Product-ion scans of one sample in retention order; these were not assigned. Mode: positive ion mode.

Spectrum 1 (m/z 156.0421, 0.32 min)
65.040[6]
91.055[100]
92.058[10]
119.049[26]
120.052[4]
137.059[31]
138.065[4]

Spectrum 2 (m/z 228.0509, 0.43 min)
108.044[42]
118.031[7]
136.038[56]
137.044[11]
146.025[12]
147.005[6]
154.049[39]
182.043[48]
183.047[7]
200.055[100]
201.060[6]
211.022[6]

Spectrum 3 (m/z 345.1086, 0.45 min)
118.065[6]
136.076[4]
137.061[4]
146.060[14]
164.071[100]
165.074[11]

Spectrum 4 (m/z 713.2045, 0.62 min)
389.098[100]
390.102[24]
713.204[39]

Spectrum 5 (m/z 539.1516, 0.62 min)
138.059[5]
148.039[5]
150.056[57]
151.055[5]
166.051[38]
167.058[5]
195.054[100]
196.057[12]
214.088[4]
269.087[4]
281.090[5]
297.085[6]
299.098[4]
314.090[6]
315.099[17]
343.091[16]
359.084[6]
360.097[7]
377.098[81]
378.100[18]
539.150[25]

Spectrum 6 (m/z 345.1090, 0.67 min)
118.070[4]
137.061[4]
146.061[13]
164.072[100]
165.074[10]
175.999[5]
192.080[7]
211.086[4]
238.083[5]
240.105[10]
255.109[8]
256.100[7]
283.108[4]

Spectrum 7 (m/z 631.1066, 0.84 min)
389.097[100]
390.102[21]
551.151[21]
552.158[6]

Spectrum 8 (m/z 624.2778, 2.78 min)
477.989[4]
540.006[11]
622.029[100]

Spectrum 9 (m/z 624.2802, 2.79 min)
477.989[5]
540.005[11]
622.029[100]

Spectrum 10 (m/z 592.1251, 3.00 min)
237.032[4]
384.063[4]
386.077[5]
430.071[100]
431.074[26]
432.071[11]
592.122[18]

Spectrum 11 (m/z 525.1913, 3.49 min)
86.099[7]
155.083[6]
175.037[6]
181.085[100]
192.068[7]
196.097[5]
207.066[29]
209.077[5]
224.090[13]

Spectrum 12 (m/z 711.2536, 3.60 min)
162.025[9]
175.038[5]
179.050[46]
181.086[100]
182.089[21]
192.065[17]
196.098[6]
207.066[59]
208.063[9]
209.080[10]
224.091[65]
225.098[23]
233.059[21]
308.091[65]
309.091[8]
404.165[18]
622.035[6]

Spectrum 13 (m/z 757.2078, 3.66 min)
389.098[100]
390.100[18]
757.206[34]

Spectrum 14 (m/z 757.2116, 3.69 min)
389.099[100]
390.105[24]
757.208[27]

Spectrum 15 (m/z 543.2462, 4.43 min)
70.067[4]
110.071[17]
120.080[18]
130.067[5]
136.076[100]
137.079[4]
156.077[55]
159.092[16]
170.057[5]
181.099[41]
182.099[5]
209.090[15]
229.134[5]
257.127[11]
285.124[7]
302.151[16]
325.130[11]
342.159[10]
514.246[4]

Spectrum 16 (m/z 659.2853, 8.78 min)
583.249[5]
639.313[5]
659.287[100]

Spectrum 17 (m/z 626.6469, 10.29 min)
190.901[7]
414.989[4]
477.993[7]
478.979[6]
541.005[14]
542.010[8]
559.027[4]
622.027[6]
623.032[100]
624.033[91]
625.030[7]

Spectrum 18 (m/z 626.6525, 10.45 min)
190.901[10]
393.968[6]
394.974[6]
456.988[5]
477.997[6]
478.994[6]
540.012[6]
541.009[15]
542.014[6]
559.012[6]
622.044[4]
623.032[100]
624.032[67]
625.032[9]

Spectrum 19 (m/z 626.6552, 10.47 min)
190.902[5]
476.998[6]
478.989[6]
540.005[5]
541.007[17]
542.018[10]
559.021[6]
622.034[4]
623.032[100]
624.033[68]
625.034[8]

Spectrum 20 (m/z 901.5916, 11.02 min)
87.045[6]
190.902[4]
341.196[4]
417.251[4]
591.373[9]
649.409[7]
707.458[4]
765.487[4]
766.497[5]
901.599[100]

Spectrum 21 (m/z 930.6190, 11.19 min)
87.045[6]
177.120[4]
200.124[3]
417.252[4]
475.286[3]
533.338[4]
591.369[4]
649.416[4]
707.452[4]
708.479[3]
765.498[5]
928.139[5]
930.617[100]

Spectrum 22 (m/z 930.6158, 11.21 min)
87.044[4]
200.122[4]
475.286[5]
533.327[3]
591.376[5]
649.411[3]
707.452[3]
765.499[2]
823.532[3]
881.568[3]
928.140[5]
928.653[3]
930.618[100]

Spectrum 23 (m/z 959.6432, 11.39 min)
157.122[3]
200.121[5]
229.142[3]
417.246[4]
475.290[7]
533.331[4]
591.377[5]
592.378[5]
649.416[4]
707.457[5]
708.457[4]
765.503[4]
823.543[3]
957.674[4]
959.639[100]

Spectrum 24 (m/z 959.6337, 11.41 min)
87.045[4]
115.081[3]
475.291[3]
591.374[7]
649.411[5]
707.455[4]
765.505[4]
766.506[4]
957.158[3]
957.667[7]
959.638[100]

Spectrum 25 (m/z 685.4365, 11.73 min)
80.950[1]
685.436[100]

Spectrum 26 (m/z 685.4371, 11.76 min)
685.437[100]

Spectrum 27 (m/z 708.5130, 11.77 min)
439.203[7]
495.268[63]
496.271[19]
497.278[4]
551.329[94]
552.333[41]
553.339[5]
607.395[100]
608.393[33]
609.396[11]
663.455[94]
664.457[45]
665.469[11]

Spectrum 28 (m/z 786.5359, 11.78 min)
123.093[14]
124.087[100]
125.084[30]
495.268[16]
551.328[18]
552.333[5]
607.394[20]
608.394[11]
663.454[15]
664.461[10]
782.545[6]
782.793[13]
783.039[13]
783.294[4]

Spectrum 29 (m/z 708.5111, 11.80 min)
135.003[7]
439.206[10]
495.268[76]
496.271[30]
551.331[100]
552.330[29]
553.334[8]
607.393[87]
608.400[59]
609.400[13]
663.454[79]
664.458[34]
665.466[6]
705.793[4]
706.141[5]
708.501[5]

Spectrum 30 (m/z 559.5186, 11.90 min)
559.424[3]
559.518[100]

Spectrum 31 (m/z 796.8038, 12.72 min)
135.003[7]
175.136[6]
264.173[6]
409.266[7]
554.375[7]
583.889[12]
612.412[6]
670.444[6]
793.492[9]
794.507[6]
796.802[100]

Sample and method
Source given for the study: food metagenome
Instrument: maXis
Study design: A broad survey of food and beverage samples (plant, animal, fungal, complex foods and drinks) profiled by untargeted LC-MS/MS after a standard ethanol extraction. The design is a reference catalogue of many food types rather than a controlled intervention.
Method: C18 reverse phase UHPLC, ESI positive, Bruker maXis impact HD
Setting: liquid
Extract: ethanol-water (9:1)
Food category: beverage_alcoholic
Material: beverage
Title: GFOP - Food - Beverage - Data set 1
